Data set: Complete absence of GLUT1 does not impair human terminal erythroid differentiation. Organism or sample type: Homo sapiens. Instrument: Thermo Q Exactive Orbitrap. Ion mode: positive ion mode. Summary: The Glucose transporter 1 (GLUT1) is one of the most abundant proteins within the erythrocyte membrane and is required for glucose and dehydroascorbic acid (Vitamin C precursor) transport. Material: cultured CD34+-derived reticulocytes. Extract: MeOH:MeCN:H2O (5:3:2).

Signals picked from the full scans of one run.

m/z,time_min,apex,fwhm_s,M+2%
84.0563,0.89,5.9e4,22,-
288.1184,0.89,4.6e4,6,-
73.0292,0.89,3.1e4,12,-
281.0505,0.89,2.7e4,59,-
118.0501,0.89,2.4e4,38,-
159.1379,0.89,2.4e4,51,-
150.9790,0.89,2.1e4,29,-
147.0439,0.89,2.1e4,6,-
197.1031,0.89,1.9e4,16,-
154.9416,0.89,1.7e4,26,-
121.1014,0.89,1.5e4,48,-
610.1832,0.89,1.2e4,5,-
100.0398,0.90,1.8e5,15,-
136.0756,0.90,8.7e4,8,-
165.0545,0.90,7.3e4,7,-
71.0612,0.90,6.5e4,22,-
401.0607,0.90,1.3e4,3,-
192.0323,0.90,1.2e4,3,-
123.0442,0.91,5.5e4,10,-
268.1037,0.91,1.7e4,5,-
78.9991,0.91,1.5e4,4,-
117.0661,0.92,3.6e4,26,-
99.0141,0.92,2.7e4,10,-
437.1329,0.92,2.0e4,4,-
225.0601,0.92,1.9e4,54,-
183.0841,0.92,1.8e4,3,-
235.1690,0.92,1.7e4,55,-
176.0133,0.92,1.5e4,3,-
126.9555,0.92,1.4e4,5,-
89.0715,0.92,1.3e4,6,-
630.0700,0.92,4.4e4,30,-
336.1037,0.92,4.3e4,3,-
158.0810,0.92,3.3e4,11,-
224.0624,0.92,2.2e4,51,-
377.9958,0.92,1.8e4,9,-
210.9325,0.92,1.8e4,37,-
113.0964,0.92,1.5e4,7,-
101.0965,0.93,1.6e5,60,-
176.0342,0.93,4.2e4,8,-
213.1231,0.93,4.1e4,6,-
374.9877,0.93,2.9e4,7,-
227.1639,0.93,1.7e4,55,-
242.1049,0.93,1.2e4,3,-
582.1567,0.94,1.7e5,8,-
75.0561,0.94,6.5e4,39,-
411.9722,0.94,4.2e4,10,-
687.1094,0.94,3.9e4,8,-
149.1324,0.94,3.6e4,61,-
598.1307,0.94,3.3e4,7,-
156.0290,0.94,2.7e4,8,-
349.0364,0.94,2.3e4,3,-
697.0641,0.94,1.9e4,5,-
145.1042,0.94,1.9e4,35,-
410.9643,0.94,1.8e4,6,-
703.0827,0.94,1.7e4,4,-
137.1324,0.94,1.3e4,44,-
665.1273,0.94,3.2e5,6,10
194.0446,0.94,2.2e5,8,-
391.2836,0.94,1.3e5,75,-
240.0499,0.94,8.4e4,9,-
149.0448,0.94,7.9e4,60,-
197.5068,0.94,5.1e4,10,-
660.1719,0.94,4.8e4,6,-
138.0185,0.94,4.3e4,7,-
222.0393,0.94,3.1e4,8,-
188.5015,0.94,2.7e4,8,-
101.0238,0.94,2.2e4,11,-
453.1707,0.94,2.0e4,5,-
473.9726,0.94,1.7e4,10,-
87.0088,0.94,1.3e4,4,-
258.0605,0.95,2.7e5,8,-
212.0551,0.95,1.6e5,8,-
375.9956,0.95,5.4e4,11,-
166.0498,0.95,4.8e4,8,-
388.1143,0.95,4.7e4,5,-
333.5694,0.95,4.5e4,8,-
69.0456,0.95,3.9e4,61,-
268.0449,0.95,2.8e4,9,-
339.1031,0.95,2.7e4,6,-
681.1005,0.95,2.5e4,6,-
181.5318,0.95,2.4e4,8,-
180.5153,0.95,2.4e4,8,-
416.9988,0.95,2.0e4,3,-
420.9931,0.95,1.8e4,6,-
168.0655,0.95,1.7e4,29,-
186.9808,0.95,1.5e4,5,-
78.9981,0.95,1.5e4,38,-
151.1117,0.95,1.3e4,43,-
254.1020,0.95,1.2e4,3,-
416.0142,0.95,1.1e4,3,-
189.5206,0.96,6.0e4,10,-
174.0396,0.96,2.0e4,7,-
201.0285,0.96,2.0e4,11,-
150.0549,0.96,1.5e4,13,-
380.1114,0.96,1.5e4,3,-
71.0864,0.96,1.4e4,3,-
404.0884,0.96,1.3e4,3,-
125.0598,0.96,1.2e4,3,-
99.0141,0.97,3.2e4,3,-
85.0403,0.98,3.9e4,17,-
257.2471,0.98,1.5e4,44,-
215.9115,0.98,1.4e4,25,-
97.0765,0.98,1.3e4,27,-
96.0562,0.98,1.3e4,10,-
242.1576,0.99,1.3e5,16,-
184.0605,0.99,1.6e4,5,-
177.0643,0.99,1.1e4,3,-
99.0558,0.99,1.3e5,39,-
199.1803,0.99,3.7e4,63,-
216.1592,0.99,3.0e4,6,-
126.0550,0.99,2.1e4,58,-
135.1168,0.99,1.5e4,48,-
118.0687,0.99,1.2e4,42,-
116.9765,0.99,1.1e4,29,-
608.0879,1.00,1.4e5,23,-
188.1153,1.00,1.1e5,3,-
204.0865,1.00,1.1e5,24,-
294.1541,1.00,6.3e4,6,-
138.0549,1.00,5.4e4,31,-
209.0148,1.00,4.4e4,8,-
276.1437,1.00,4.1e4,4,-
122.0714,1.00,4.0e4,32,-
260.1965,1.00,3.9e4,3,-
97.9693,1.00,3.8e4,57,-
375.2231,1.00,3.5e4,4,-
392.0396,1.00,2.7e4,9,-
126.1027,1.00,2.6e4,30,-
426.9910,1.00,2.2e4,23,-
165.1127,1.00,2.1e4,2,-
444.0310,1.00,1.8e4,24,-
109.0764,1.00,1.7e4,49,-
176.0375,1.00,1.7e4,7,-
147.1127,1.00,1.7e4,7,-
389.1109,1.00,1.6e4,50,-
251.1058,1.00,1.5e4,3,-
238.1294,1.00,1.4e4,25,-
100.9325,1.00,1.3e4,42,-
89.0716,1.00,1.3e4,3,-
70.0134,1.01,1.7e5,56,-
223.0634,1.01,1.5e5,66,-
85.0767,1.01,1.5e5,57,-
84.0815,1.01,1.4e5,59,-
112.0872,1.01,1.3e5,60,-
84.9604,1.01,7.0e4,54,-
98.0718,1.01,6.4e4,57,-
101.0714,1.01,6.2e4,43,-
155.9743,1.01,3.8e4,51,-
237.0864,1.01,3.3e4,4,-
185.0419,1.01,2.9e4,5,-
606.0835,1.01,2.1e4,19,-
172.0966,1.01,2.1e4,10,-
103.0394,1.01,1.6e4,19,-
125.0234,1.01,1.6e4,50,-
137.0822,1.01,1.5e4,9,-
122.0603,1.01,1.5e4,9,-
245.0993,1.01,1.5e4,6,-
78.9997,1.01,1.4e4,7,-
200.2007,1.01,1.4e4,48,-
228.0863,1.01,1.4e4,2,-
174.1123,1.01,1.2e4,5,-
154.0973,1.01,1.2e4,9,-
103.0870,1.01,1.2e4,4,-
416.9987,1.01,1.2e4,2,-
99.0141,1.02,4.2e4,5,-
186.0759,1.02,2.8e4,30,-
111.0920,1.02,2.7e4,41,-
82.0658,1.02,1.0e4,15,-
135.0680,1.03,2.3e4,2,-
217.1050,1.03,1.2e4,8,-
233.1129,1.04,3.0e4,5,-
218.1385,1.05,2.6e5,5,8
246.2061,1.05,1.7e5,9,-
351.0405,1.05,1.1e5,6,-
233.0917,1.05,2.2e4,5,-
188.0916,1.05,1.9e4,14,-
150.0266,1.05,1.9e4,53,-
299.0613,1.05,1.5e4,44,-
115.0505,1.05,1.3e4,42,-
83.0499,1.05,1.1e4,5,-
167.0705,1.05,9.9e3,36,-
141.0657,1.05,9.5e3,4,-
112.9562,1.06,2.3e4,51,-
144.1018,1.06,2.2e4,21,-
170.0810,1.06,2.1e4,11,-
345.8931,1.06,1.7e4,46,-
189.0521,1.06,1.4e4,6,-
93.0372,1.06,1.3e4,12,-
203.0812,1.07,5.3e4,7,-
262.1646,1.07,1.7e4,4,-
285.9168,1.07,1.3e4,36,-
124.0587,1.07,1.1e4,29,-
151.0964,1.08,1.7e5,8,-
116.0529,1.08,7.9e4,40,-
221.0918,1.08,7.5e4,7,-
75.0269,1.08,4.9e4,32,-
89.0603,1.08,3.3e4,13,-
162.0582,1.08,2.3e4,11,-
168.1229,1.08,1.6e4,8,-
173.0783,1.09,3.0e5,8,7
196.1542,1.09,2.1e4,9,-
